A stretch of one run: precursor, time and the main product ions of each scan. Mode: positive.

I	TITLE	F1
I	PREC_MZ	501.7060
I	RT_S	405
mass/charge	RelativeIntensity
114.0896	887
121.1041	751
137.0602	527
191.1151	782
223.1598	579
265.1263	760
296.1726	527
305.0996	553
331.1198	570
346.2751	535
352.7947	572
357.1797	492
402.2416	535
403.0904	795
403.1037	999
444.1443	501
459.2627	510
479.7486	639
END

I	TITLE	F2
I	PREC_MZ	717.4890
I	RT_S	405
mass/charge	RelativeIntensity
99.0502	412
101.0657	812
206.2050	516
265.1047	374
374.1780	554
454.1710	516
483.1982	477
531.7999	696
566.2056	632
570.3244	425
571.2868	412
659.1530	618
663.3677	696
698.4225	722
699.4448	593
700.2620	999
700.2841	437
705.4421	425
END

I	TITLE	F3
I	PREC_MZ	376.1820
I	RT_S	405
mass/charge	RelativeIntensity
113.1063	94
121.1010	74
173.1408	124
181.0957	106
197.1431	131
211.1235	83
221.0658	76
223.1432	87
223.1820	129
233.2278	78
237.0947	157
237.1114	999
265.1263	113
288.1566	138
301.1449	76
332.2871	134
333.3067	99
360.1247	92
END

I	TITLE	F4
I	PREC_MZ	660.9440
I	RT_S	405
mass/charge	RelativeIntensity
218.1227	486
279.2528	473
287.1756	648
294.2582	634
343.1630	554
375.0665	446
433.9643	756
434.2648	688
501.3408	446
523.1977	459
546.4120	459
568.0616	648
595.7381	634
600.2102	729
615.8162	999
617.8388	594
652.4208	513
652.8748	554
END

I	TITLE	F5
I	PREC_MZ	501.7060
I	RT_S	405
mass/charge	RelativeIntensity
92.0448	155
99.0493	221
114.0943	999
223.1222	199
223.1395	158
228.1578	193
245.1404	171
277.2281	221
285.2588	215
295.1376	158
296.7534	291
299.1841	386
305.1064	202
331.1176	484
403.0941	487
417.8431	196
443.3377	158
455.2042	209
END

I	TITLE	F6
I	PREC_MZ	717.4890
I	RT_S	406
mass/charge	RelativeIntensity
207.0738	476
249.1664	464
275.1747	428
300.1219	428
331.1269	404
415.1008	999
497.7215	476
519.3135	392
555.2394	404
576.4148	428
578.3560	440
626.2315	416
656.4082	511
676.2645	380
691.1362	500
700.4041	500
701.4221	416
707.9498	702
END

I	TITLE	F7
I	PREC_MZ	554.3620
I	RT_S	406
mass/charge	RelativeIntensity
109.0678	515
119.0140	445
171.1292	787
210.1526	839
265.1062	424
288.1806	507
330.1140	466
356.6864	466
388.2213	424
403.8891	590
417.3361	870
442.8456	652
453.1163	435
512.3114	621
513.2882	999
527.4309	756
536.2350	435
536.3535	456
END

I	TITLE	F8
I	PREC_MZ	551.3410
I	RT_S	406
mass/charge	RelativeIntensity
137.0712	126
196.1732	103
266.0620	92
269.0762	92
287.1761	999
288.1848	225
398.2465	156
423.3000	103
433.2552	94
447.1953	152
456.8254	103
465.8260	108
470.2665	351
500.8170	110
505.0522	131
523.2834	94
524.3612	126
534.3690	131
END

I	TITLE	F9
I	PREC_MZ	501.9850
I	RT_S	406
mass/charge	RelativeIntensity
114.0915	236
149.0223	149
155.1408	111
207.0659	118
215.0376	95
229.0474	999
230.0525	93
288.1636	100
296.1531	95
331.1191	263
351.1659	98
403.1034	365
403.2840	144
404.1095	100
404.3362	115
420.1923	93
482.3752	90
483.3087	103
END

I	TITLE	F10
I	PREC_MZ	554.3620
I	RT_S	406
mass/charge	RelativeIntensity
165.1234	441
207.0616	465
224.1658	569
327.1393	593
367.2148	453
393.1218	465
395.1183	534
454.1200	593
457.7126	999
477.0858	500
493.3228	662
507.3553	476
508.1570	476
513.3026	658
523.2850	488
525.3062	511
530.2578	581
536.2328	627
END

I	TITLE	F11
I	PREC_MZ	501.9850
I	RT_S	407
mass/charge	RelativeIntensity
114.0976	128
137.0986	103
149.0622	138
171.0078	126
207.0665	110
213.2002	148
229.0437	999
229.0530	703
230.0582	202
265.1067	144
266.2075	120
266.2253	99
296.1592	103
326.3038	97
346.2004	152
353.2964	281
403.1050	103
439.2958	94
END

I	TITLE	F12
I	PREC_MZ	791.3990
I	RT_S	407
mass/charge	RelativeIntensity
223.1061	31
317.9660	42
422.1961	28
510.1636	32
557.2513	39
596.9136	48
611.1375	30
616.2914	36
686.2766	28
694.3627	77
760.9034	31
764.2910	32
767.3607	41
770.4344	28
774.1924	49
782.8284	32
786.7506	35
791.3969	999
END

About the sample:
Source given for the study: cover crops
Preparation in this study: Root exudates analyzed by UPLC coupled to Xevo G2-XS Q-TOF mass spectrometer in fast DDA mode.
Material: root exudate
Study: CoverCrop RootExudates LCMS/MS DDA
Accession: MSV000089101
